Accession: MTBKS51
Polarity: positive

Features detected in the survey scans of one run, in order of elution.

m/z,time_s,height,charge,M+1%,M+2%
143.962,5,3.3e1,-,-,-
158.006,8,6.2e1,-,-,-
118.944,10,3.4e1,-,-,-
128.952,11,5.8e1,-,-,-
130.008,18,3.1e1,-,-,-
118.943,19,4.1e1,-,-,-
135.947,19,3.0e1,-,-,-
102.014,23,3.2e1,-,-,-
143.959,26,3.9e1,-,-,-
186.960,28,3.5e1,-,-,-
186.956,29,3.8e1,-,-,-
128.952,31,6.0e1,-,-,-
145.933,31,4.2e1,-,-,-
130.008,32,3.1e1,-,-,-
186.959,36,3.4e1,-,-,-
117.937,37,3.6e1,-,-,-
112.113,41,5.1e1,-,-,-
129.139,42,5.5e1,-,-,-
231.917,42,3.3e1,-,-,-
184.961,43,8.6e1,-,-,-
100.027,43,6.1e1,-,-,-
383.927,43,5.7e1,-,-,-
133.000,43,5.4e1,-,-,-
255.940,43,4.3e1,-,-,-
241.997,43,3.7e1,-,-,-
130.018,43,3.6e1,-,-,-
224.908,43,3.5e1,-,-,-
671.834,43,2.7e1,-,-,-
268.950,43,1.1e2,-,-,-
202.973,43,1.1e2,-,-,-
638.892,43,1.1e2,-,-,-
201.975,43,9.9e1,-,-,-
382.928,43,9.8e1,-,-,-
641.883,43,8.5e1,-,-,-
639.885,43,8.4e1,-,-,-
426.901,43,8.1e1,-,-,-
642.881,43,7.1e1,-,-,-
263.935,43,7.0e1,-,-,-
270.948,43,5.7e1,-,-,-
239.967,43,5.5e1,-,-,-
269.949,43,5.5e1,-,-,-
540.883,43,5.2e1,-,-,-
149.954,43,5.1e1,-,-,-
428.901,43,4.9e1,-,-,-
411.926,43,4.8e1,-,-,-
110.267,43,3.9e1,-,-,-
151.954,43,3.8e1,-,-,-
542.881,43,3.8e1,-,-,-
152.038,43,3.6e1,-,-,-
110.313,43,3.0e1,-,-,-
125.988,44,1.2e2,-,-,-
214.915,44,7.3e1,-,-,-
398.905,44,5.2e1,-,-,-
105.004,44,5.0e1,-,-,-
105.967,44,3.1e1,-,-,-
141.961,44,8.0e1,-,-,-
312.916,44,7.3e1,-,-,-
123.042,44,6.9e1,-,-,-
129.024,44,4.2e1,-,-,-
105.963,44,3.6e1,-,-,-
348.784,50,1.0e2,-,-,-
133.062,50,7.3e1,-,-,-
176.896,50,5.2e1,-,-,-
642.971,50,4.9e1,-,-,-
106.052,50,4.4e1,-,-,-
105.112,51,1.1e2,-,-,-
320.963,51,7.4e1,-,-,-
247.058,51,3.2e1,-,-,-
102.056,52,5.9e1,-,-,-
219.028,53,5.6e1,-,-,-
301.043,53,5.2e1,-,-,-
456.124,54,5.1e1,-,-,-
405.009,54,2.8e1,-,-,-
246.061,55,1.1e2,-,-,-
228.051,55,4.6e1,-,-,-
174.037,55,3.4e1,-,-,-
489.194,55,9.3e1,-,-,-
323.076,55,4.2e1,-,-,-
279.048,56,1.2e2,-,-,-
263.089,56,1.0e2,-,-,-
378.054,56,9.6e1,-,-,-
145.050,56,7.8e1,-,-,-
522.020,56,7.7e1,-,-,-
115.040,56,6.0e1,-,-,-
189.041,56,5.9e1,-,-,-
238.042,56,5.7e1,-,-,-
822.075,56,4.8e1,-,-,-
887.034,56,1.0e2,-,-,-
127.041,56,9.8e1,-,-,-
850.125,56,9.0e1,-,-,-
938.960,56,7.5e1,-,-,-
163.061,56,7.4e1,-,-,-
529.088,56,6.9e1,-,-,-
482.108,56,6.4e1,-,-,-
742.098,56,6.4e1,-,-,-
545.131,56,6.3e1,-,-,-
743.088,56,6.1e1,-,-,-
143.034,56,6.0e1,-,-,-
133.059,56,5.7e1,-,-,-
600.150,56,5.7e1,-,-,-
157.016,56,5.4e1,-,-,-
689.158,56,3.5e1,-,-,-
320.039,56,3.4e1,-,-,-
796.083,57,7.4e1,-,-,-
189.038,57,7.0e1,-,-,-
448.169,57,6.0e1,-,-,-
303.033,57,4.2e1,-,-,-
396.050,57,3.4e1,-,-,-
501.948,57,1.2e2,-,-,-
859.106,57,2.8e1,-,-,-
265.018,58,4.3e1,-,-,-
517.012,59,4.8e1,-,-,-
460.204,59,3.8e1,-,-,-
118.087,59,1.2e2,-,-,-
174.891,59,3.2e1,-,-,-
605.020,59,2.9e1,-,-,-
495.014,61,5.9e1,-,-,-
247.046,62,3.2e1,-,-,-
275.987,63,3.1e1,-,-,-
136.046,63,3.4e1,-,-,-
298.092,63,3.1e1,-,-,-
430.964,64,2.9e1,-,-,-
397.014,64,2.9e1,-,-,-
431.968,65,3.6e1,-,-,-
129.020,66,2.9e1,-,-,-
143.033,66,3.1e1,-,-,-
230.996,67,4.6e1,-,-,-
543.132,67,4.1e1,-,-,-
157.014,68,4.0e1,-,-,-
382.036,68,3.8e1,-,-,-
277.030,69,6.8e1,-,-,-
543.141,69,5.0e1,-,-,-
158.963,70,4.4e1,-,-,-
113.965,71,6.5e1,-,-,-
233.064,71,4.4e1,-,-,-
346.051,71,4.1e1,-,-,-
340.081,71,3.6e1,-,-,-
162.021,72,3.7e1,-,-,-
147.079,73,3.1e1,-,-,-
158.962,74,5.0e1,-,-,-
157.011,74,3.3e1,-,-,-
233.059,75,4.2e1,-,-,-
124.040,75,3.3e1,-,-,-
938.959,77,8.5e1,-,-,-
575.930,77,3.1e1,-,-,-
499.956,77,3.0e1,-,-,-
479.963,77,9.3e1,-,-,-
847.074,77,9.3e1,-,-,-
805.074,77,8.8e1,-,-,-
651.170,77,6.4e1,-,-,-
368.043,77,6.1e1,-,-,-
598.152,77,5.1e1,-,-,-
684.000,77,5.0e1,-,-,-
940.952,77,4.9e1,-,-,-
476.960,77,4.4e1,-,-,-
463.991,77,4.1e1,-,-,-
771.104,77,3.3e1,-,-,-
769.101,78,9.4e1,-,-,-
461.163,78,5.0e1,-,-,-
715.034,78,3.1e1,-,-,-
348.069,78,5.7e1,-,-,-
356.154,78,4.4e1,-,-,-
130.087,79,1.1e2,-,-,-
189.040,79,4.1e1,-,-,-
158.002,81,3.5e1,-,-,-
307.079,81,3.2e1,-,-,-
128.952,82,3.7e1,-,-,-
338.097,83,3.6e1,-,-,-
130.970,83,3.5e1,-,-,-
104.056,85,3.4e1,-,-,-
181.048,85,3.2e1,-,-,-
143.961,85,3.0e1,-,-,-
150.060,86,1.1e2,-,-,-
340.079,86,8.1e1,-,-,-
133.032,87,8.0e1,-,-,-
162.023,87,1.2e2,1,14,-
615.173,87,1.1e2,-,-,-
669.101,87,4.5e1,-,-,-
361.003,87,4.1e1,-,-,-
340.085,88,8.3e1,-,-,-
308.519,88,7.7e1,-,-,-
668.091,88,4.1e1,-,-,-
308.595,88,3.9e1,-,-,-
346.049,89,4.6e1,-,-,-
291.066,89,3.9e1,-,-,-
251.071,89,3.6e1,-,-,-
362.010,89,4.5e1,-,-,-
117.936,89,2.8e1,-,-,-
158.962,90,7.9e1,-,-,-
482.107,91,1.1e2,1,21,-
664.115,91,8.9e1,-,-,-
428.035,91,3.4e1,-,-,-
524.060,91,3.0e1,-,-,-
158.005,93,4.5e1,-,-,-
130.008,95,2.9e1,-,-,-
117.938,97,2.9e1,-,-,-
229.971,99,2.8e1,-,-,-
326.967,100,1.0e2,-,-,-
211.963,101,1.0e2,-,-,-
298.015,101,4.6e1,-,-,-
213.965,101,3.2e1,-,-,-
256.966,101,5.6e1,-,-,-
228.967,102,1.1e2,-,-,-
285.940,102,4.2e1,-,-,-
228.008,102,4.5e1,-,-,-
203.052,104,2.9e1,-,-,-
502.117,106,4.1e1,-,-,-
158.003,107,5.7e1,-,-,-
173.140,110,8.1e1,-,-,-
248.977,110,3.3e1,-,-,-
470.122,111,2.7e1,-,-,-
132.049,111,4.9e1,-,-,-
424.099,111,3.1e1,-,-,-
482.107,112,4.2e1,-,-,-
409.086,113,3.3e1,-,-,-
355.078,113,8.8e1,1,24,17
130.051,113,6.8e1,-,-,-
538.130,113,6.3e1,1,39,-
165.055,114,8.9e1,-,-,-
320.091,114,5.8e1,-,-,-
241.155,114,3.2e1,-,-,-
166.072,115,6.1e1,-,-,-
113.024,115,3.1e1,-,-,-
332.134,115,7.1e1,-,-,-
170.047,115,3.6e1,-,-,-
130.968,116,6.4e1,-,-,-
414.166,117,5.9e1,-,-,-
263.039,118,3.4e1,-,-,-
138.093,121,5.2e1,-,-,-
473.212,121,8.9e1,-,-,-
180.069,122,6.1e1,-,-,-
147.398,123,7.0e1,-,-,-
114.053,123,2.8e1,-,-,-
499.200,123,4.9e1,-,-,-
307.085,123,4.8e1,-,-,-
118.068,123,3.7e1,-,-,-
152.059,123,2.8e1,-,-,-
186.959,126,4.6e1,-,-,-
158.005,130,8.6e1,-,-,-
210.079,130,3.2e1,-,-,-
342.141,131,9.4e1,-,-,-
124.040,131,5.2e1,-,-,-
291.087,132,4.4e1,-,-,-
253.128,132,4.4e1,-,-,-
275.108,132,3.5e1,-,-,-
111.022,132,3.0e1,-,-,-
128.952,134,6.5e1,-,-,-
130.009,135,3.7e1,-,-,-
440.206,136,3.5e1,-,-,-
516.091,137,4.9e1,-,-,-
186.958,143,5.5e1,-,-,-
223.056,144,2.9e1,-,-,-
180.066,144,9.7e1,-,-,-
102.014,145,3.5e1,-,-,-
192.067,146,1.0e2,-,-,-
125.024,147,3.6e1,-,-,-
138.055,148,1.0e2,-,-,-
127.040,151,7.2e1,-,-,-
109.028,151,3.2e1,-,-,-
750.058,152,6.9e1,-,-,-
465.966,152,3.5e1,-,-,-
770.038,152,2.7e1,-,-,-
886.036,152,7.4e1,-,-,-
385.109,152,7.1e1,-,-,-
223.054,152,6.6e1,-,-,-
869.006,152,5.7e1,-,-,-
626.005,152,4.5e1,-,-,-
445.995,152,4.4e1,-,-,-
867.994,152,4.2e1,-,-,-
871.001,152,3.9e1,-,-,-
460.960,153,1.1e2,-,-,-
887.025,153,4.2e1,-,-,-
182.032,153,4.0e1,-,-,-
888.030,153,3.9e1,-,-,-
434.003,153,3.7e1,-,-,-
121.086,154,7.1e1,-,-,-
178.050,154,6.0e1,-,-,-
131.048,154,3.8e1,-,-,-
344.090,156,4.4e1,-,-,-
111.985,157,2.8e1,-,-,-
371.005,158,1.1e2,-,-,-
342.117,158,3.7e1,-,-,-
112.076,158,3.4e1,-,-,-
358.090,159,7.7e1,1,20,-
137.026,159,5.5e1,-,-,-
341.047,159,4.5e1,-,-,-
365.189,159,3.5e1,-,-,-
162.058,160,5.4e1,-,-,-
429.133,161,4.7e1,-,-,-
220.119,162,1.1e2,-,-,-
125.023,165,1.0e2,1,12,-
282.978,165,3.4e1,-,-,-
182.973,165,3.4e1,-,-,-
206.045,166,3.9e1,-,-,-
334.034,168,3.3e1,-,-,-
238.094,170,1.1e2,-,-,-
400.148,170,1.1e2,-,-,-
188.112,170,9.8e1,-,-,-
174.969,170,2.9e1,-,-,-
111.021,172,3.1e1,-,-,-
143.043,175,2.8e1,-,-,-
570.100,176,6.5e1,-,-,-
130.009,178,4.4e1,-,-,-
284.994,179,5.7e1,-,-,-
285.996,179,3.8e1,-,-,-
128.953,181,6.5e1,-,-,-
145.933,181,2.8e1,-,-,-
102.015,181,3.8e1,-,-,-
239.151,181,2.7e1,-,-,-
111.020,184,4.7e1,-,-,-
158.003,185,9.6e1,-,-,-
395.018,185,4.8e1,-,-,-
446.025,185,3.6e1,-,-,-
196.046,185,2.7e1,-,-,-
392.148,188,7.3e1,-,-,-
186.958,189,6.6e1,-,-,-
334.035,189,4.5e1,-,-,-
265.084,189,3.0e1,-,-,-
128.952,192,7.4e1,-,-,-
154.991,193,3.6e1,-,-,-
186.961,195,5.7e1,-,-,-
130.009,196,4.4e1,-,-,-
484.069,196,3.5e1,-,-,-
102.014,197,4.0e1,-,-,-
186.957,197,5.4e1,-,-,-
307.169,197,3.0e1,-,-,-
753.092,201,8.4e1,1,38,-
438.125,201,3.8e1,-,-,-
980.137,201,2.9e1,-,-,-
203.132,201,1.2e2,-,-,-
185.122,201,8.6e1,-,-,-
943.179,201,6.2e1,-,-,-
623.173,201,5.9e1,-,-,-
897.132,201,5.6e1,-,-,-
665.047,201,3.2e1,-,-,-
915.140,201,2.8e1,-,-,-
209.059,202,1.1e2,-,-,-
368.106,202,7.8e1,-,-,-
871.103,202,7.8e1,-,-,-
401.101,202,7.5e1,-,-,-
950.046,202,7.5e1,-,-,-
189.052,202,6.3e1,-,-,-
996.102,202,5.8e1,1,40,-
352.087,202,5.3e1,-,-,-
204.124,202,4.6e1,-,-,-
500.173,202,4.2e1,-,-,-
755.074,202,2.9e1,-,-,-
174.042,202,2.8e1,-,-,-
393.070,202,7.3e1,-,-,-
239.051,202,6.6e1,-,-,-
737.221,202,6.3e1,-,-,-
367.094,202,5.2e1,-,-,-
351.106,202,4.1e1,-,-,-
506.985,202,2.9e1,-,-,-
162.037,202,2.8e1,-,-,-
501.992,203,3.2e1,-,-,-
208.069,205,3.7e1,-,-,-
225.076,206,7.7e1,-,-,-
440.039,206,7.6e1,-,-,-
354.004,206,7.4e1,-,-,-
130.007,208,4.6e1,-,-,-
903.274,208,7.8e1,1,40,-
448.183,209,2.8e1,-,-,-
269.102,210,4.1e1,-,-,-
307.177,211,3.8e1,-,-,-
186.956,212,6.3e1,-,-,-
111.982,212,3.4e1,-,-,-
102.014,213,4.2e1,-,-,-
158.004,214,1.0e2,-,-,-
111.987,214,3.3e1,-,-,-
366.177,215,3.3e1,-,-,-
154.987,216,2.8e1,-,-,-
111.986,219,3.1e1,-,-,-
174.114,223,3.1e1,-,-,-
207.065,224,3.9e1,-,-,-
774.229,224,7.1e1,-,-,-
649.086,224,4.3e1,-,-,-
111.020,225,4.7e1,-,-,-
364.128,225,1.0e2,1,19,-
398.187,229,1.1e2,-,-,-
388.132,229,4.5e1,-,-,-
412.090,229,3.9e1,-,-,-
488.055,229,2.8e1,-,-,-
325.112,230,1.2e2,-,-,-
773.251,230,9.4e1,-,-,-
369.117,230,9.1e1,-,-,-
414.085,230,8.8e1,-,-,-
602.099,230,8.7e1,-,-,-
993.270,230,8.4e1,-,-,-
811.219,230,7.3e1,-,-,-
829.174,230,6.2e1,-,-,-
611.186,230,6.0e1,-,-,-
233.086,230,6.0e1,-,-,-
174.971,230,6.0e1,-,-,-
531.167,230,5.2e1,-,-,-
1187.346,230,5.1e1,-,-,-
1379.396,230,4.8e1,-,-,-
459.058,230,4.1e1,-,-,-
227.080,230,4.1e1,-,-,-
739.213,230,4.1e1,-,-,-
